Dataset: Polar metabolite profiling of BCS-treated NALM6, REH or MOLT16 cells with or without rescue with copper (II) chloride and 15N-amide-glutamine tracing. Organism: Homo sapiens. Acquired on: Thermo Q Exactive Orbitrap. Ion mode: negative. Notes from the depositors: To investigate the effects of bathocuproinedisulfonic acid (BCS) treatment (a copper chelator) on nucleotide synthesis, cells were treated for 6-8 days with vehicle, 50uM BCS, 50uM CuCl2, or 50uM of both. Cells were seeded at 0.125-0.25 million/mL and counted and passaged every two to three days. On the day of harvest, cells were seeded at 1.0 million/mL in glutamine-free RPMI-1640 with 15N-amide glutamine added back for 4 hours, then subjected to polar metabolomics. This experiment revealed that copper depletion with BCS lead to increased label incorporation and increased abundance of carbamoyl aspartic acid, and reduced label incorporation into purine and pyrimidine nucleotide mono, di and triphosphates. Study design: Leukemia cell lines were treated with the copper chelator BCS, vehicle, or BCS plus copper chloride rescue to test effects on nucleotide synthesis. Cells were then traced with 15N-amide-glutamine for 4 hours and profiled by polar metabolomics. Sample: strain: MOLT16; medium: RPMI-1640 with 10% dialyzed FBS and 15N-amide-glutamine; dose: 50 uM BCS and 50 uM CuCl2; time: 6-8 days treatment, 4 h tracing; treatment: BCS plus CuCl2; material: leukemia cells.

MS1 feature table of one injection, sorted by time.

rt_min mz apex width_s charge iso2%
9.57 231.052 2.5e5 9 - -
9.57 316.037 2.4e5 4 - -
9.57 535.028 2.3e5 21 - -
9.57 309.048 1.9e5 4 - -
9.57 507.081 1.9e5 9 - -
9.57 407.045 1.8e5 9 - -
9.57 391.000 1.8e5 4 - -
9.57 394.065 1.8e5 4 - -
9.59 534.125 1.3e6 9 - -
9.59 80.965 9.4e5 19 - -
9.59 88.004 5.6e5 10 - -
9.59 389.035 4.6e5 9 - -
9.59 137.037 3.4e5 26 - -
9.59 327.034 2.8e5 9 1 -
9.59 98.967 2.8e5 6 - -
9.59 249.062 2.3e5 7 - -
9.59 391.089 2.1e5 18 - -
9.59 91.022 2.0e5 7 - -
9.59 344.050 2.0e5 6 - -
9.62 74.025 1.0e6 9 - -
9.62 135.058 5.0e5 12 - -
9.62 100.041 3.1e5 7 - -
9.62 98.025 3.1e5 7 - -
9.62 208.987 2.9e5 4 - -
9.62 99.020 2.5e5 4 - -
9.62 140.037 2.2e5 6 - -
9.62 178.993 2.0e5 23 - -
9.62 115.042 2.0e5 23 - -
9.62 112.006 1.9e5 6 - -
9.62 259.058 1.4e5 4 - -
9.62 259.046 1.4e5 8 - -
9.64 96.970 2.2e6 9 - -
9.64 391.033 2.1e6 3 1 -
9.64 104.036 2.1e6 9 - -
9.64 229.977 1.6e6 3 1 8
9.64 152.061 1.5e6 7 - -
9.64 244.060 1.3e6 3 - -
9.64 409.044 1.2e6 3 - -
9.64 278.999 1.2e6 3 - -
9.64 392.053 9.3e5 3 - -
9.64 102.057 8.2e5 9 - -
9.64 148.035 8.2e5 9 - -
9.64 129.040 8.0e5 15 - -
9.64 88.988 7.0e5 19 - -
9.64 390.037 6.5e5 3 - -
9.64 344.061 5.6e5 7 - -
9.64 383.047 5.6e5 3 - -
9.64 550.120 5.4e5 10 1 -
9.64 390.082 5.4e5 8 - -
9.64 363.038 5.2e5 3 - -
9.64 168.029 5.2e5 10 - -
9.64 168.045 4.5e5 12 - -
9.64 306.056 4.5e5 8 - -
9.64 103.004 4.4e5 9 - -
9.64 76.970 4.4e5 7 - -
9.64 381.981 3.6e5 4 - -
9.64 319.048 3.6e5 4 - -
9.64 408.048 3.6e5 4 - -
9.64 409.009 3.5e5 4 - -
9.64 365.054 3.4e5 4 - -
9.64 353.009 3.3e5 3 - -
9.64 324.066 3.3e5 4 - -
9.64 108.044 3.3e5 6 - -
9.64 147.045 3.3e5 12 - -
9.64 333.028 3.2e5 4 - -
9.64 86.025 3.1e5 7 - -
9.64 358.091 3.0e5 9 - -
9.64 165.021 2.8e5 23 - -
9.64 477.070 2.8e5 7 - -
9.64 287.041 2.8e5 3 - -
9.64 295.068 2.7e5 7 - -
9.64 238.979 2.3e5 4 - -
9.64 278.002 2.3e5 4 - -
9.64 219.176 2.2e5 10 - -
9.64 355.053 2.1e5 4 - -
9.64 262.018 2.1e5 3 - -
9.64 490.073 1.9e5 6 - -
9.64 426.071 1.9e5 7 - -
9.64 402.049 1.9e5 4 - -
9.64 290.052 1.8e5 4 - -
9.64 113.037 1.8e5 18 - -
9.64 395.053 1.6e5 4 - -
9.64 331.049 1.6e5 6 - -
9.64 488.074 1.6e5 7 - -
9.64 289.038 1.5e5 5 - -
9.64 523.076 1.5e5 4 - -
9.64 426.956 1.5e5 4 - -
9.64 295.886 1.5e5 4 - -
9.64 460.079 1.5e5 10 - -
9.64 228.065 1.4e5 3 - -
9.64 450.090 1.4e5 6 - -
9.74 182.060 2.1e6 19 - -
9.74 309.019 1.9e6 7 1 3
9.74 374.042 1.8e6 9 - -
9.74 323.063 1.7e6 11 - -
9.74 261.073 1.6e6 11 1 -
9.74 396.999 1.5e6 9 1 2
9.74 244.060 1.4e6 9 1 -
9.74 175.089 1.2e6 13 - -
9.74 573.031 8.5e5 7 1 3
9.74 427.054 7.1e5 4 - -
9.74 360.047 5.6e5 9 - -
9.74 408.059 4.2e5 7 1 -
9.74 390.049 4.1e5 9 - -
9.74 319.079 4.0e5 15 - -
9.74 78.959 3.3e5 9 - -
9.74 122.026 2.9e5 18 - -
9.74 589.027 2.8e5 9 1 -
9.74 405.068 2.7e5 10 - -
9.74 245.031 2.5e5 9 - -
9.74 262.018 2.4e5 6 - -
9.74 185.113 2.3e5 9 - -
9.74 108.044 2.2e5 7 - -
9.74 568.129 2.0e5 4 - -
9.74 216.033 1.9e5 6 - -
9.74 426.058 1.8e5 7 - -
9.74 152.013 1.8e5 12 - -
9.74 112.014 1.5e5 15 - -
9.74 407.063 1.5e5 6 - -
9.74 321.083 1.4e5 4 - -
9.74 329.113 1.4e5 10 - -
9.76 300.050 2.3e5 11 - -
9.76 96.970 2.3e6 12 - -
9.76 83.014 6.0e5 10 - -
9.76 148.035 4.8e5 9 - -
9.76 134.049 2.2e5 15 - -
9.76 154.949 2.1e5 18 - -
9.79 175.019 2.1e6 12 - -
9.79 175.020 1.5e6 6 - -
9.79 85.030 1.2e6 10 - -
9.79 278.999 9.1e5 6 - -
9.79 154.016 7.7e5 12 - -
9.79 88.004 7.0e5 15 - -
9.79 201.022 6.5e5 9 - -
9.79 130.053 5.1e5 10 - -
9.79 361.023 5.1e5 8 1 -
9.79 350.073 2.6e5 8 - -
9.79 331.049 2.1e5 9 - -
9.79 200.026 2.0e5 7 - -
9.79 278.002 1.9e5 6 - -
9.79 73.030 1.9e5 12 - -
9.79 123.011 1.8e5 31 - -
9.79 308.062 1.7e5 6 - -
9.79 199.026 1.5e5 13 - -
9.79 471.027 1.5e5 12 - -
9.79 273.026 1.4e5 7 - -
9.81 363.038 4.1e5 9 1 -
9.81 382.966 3.3e5 7 - -
9.81 394.063 1.7e5 9 1 -
9.81 175.035 1.5e6 12 - -
9.81 105.020 1.4e6 10 - -
9.81 119.037 1.3e6 9 - -
9.81 163.026 1.3e6 10 - -
9.81 218.031 1.2e6 7 - -
9.81 190.037 1.0e6 10 - -
9.81 88.988 7.8e5 10 - -
9.81 71.014 7.0e5 7 - -
9.81 88.041 6.8e5 7 - -
9.81 161.011 6.6e5 10 - -
9.81 349.042 6.4e5 10 - -
9.81 128.001 6.3e5 7 - -
9.81 175.037 5.3e5 15 - -
9.81 130.016 5.2e5 10 - -
9.81 207.016 5.0e5 7 - -
9.81 76.970 4.9e5 10 - -
9.81 114.021 4.5e5 15 - -
9.81 172.960 4.2e5 10 - -
9.81 337.042 4.2e5 9 - -
9.81 95.980 4.1e5 9 - -
9.81 106.997 4.0e5 7 - -
9.81 103.004 3.9e5 10 - -
9.81 144.032 3.9e5 15 - -
9.81 118.053 3.7e5 13 - -
9.81 253.003 3.5e5 9 - -
9.81 100.041 3.5e5 12 - -
9.81 210.035 3.3e5 10 - -
9.81 265.021 3.1e5 4 - -
9.81 133.016 3.0e5 9 - -
9.81 206.031 3.0e5 9 - -
9.81 86.025 2.8e5 15 - -
9.81 160.027 2.8e5 13 - -
9.81 96.978 2.8e5 9 - -
9.81 175.039 2.8e5 7 - -
9.81 131.000 2.6e5 9 - -
9.81 319.048 2.6e5 9 - -
9.81 81.046 2.5e5 16 - -
9.81 335.044 2.5e5 12 - -
9.81 172.027 2.4e5 23 - -
9.81 116.985 2.3e5 7 - -
9.81 102.020 2.1e5 10 - -
9.81 238.979 2.0e5 5 - -
9.81 355.053 2.0e5 4 - -
9.81 88.012 1.9e5 7 - -
9.81 177.005 1.8e5 6 - -
9.81 118.016 1.6e5 10 - -
9.81 121.042 1.6e5 22 - -
9.81 214.037 1.6e5 7 - -
9.81 93.035 1.4e5 15 - -
9.81 273.007 1.4e5 9 - -
9.83 366.068 6.0e5 12 - -
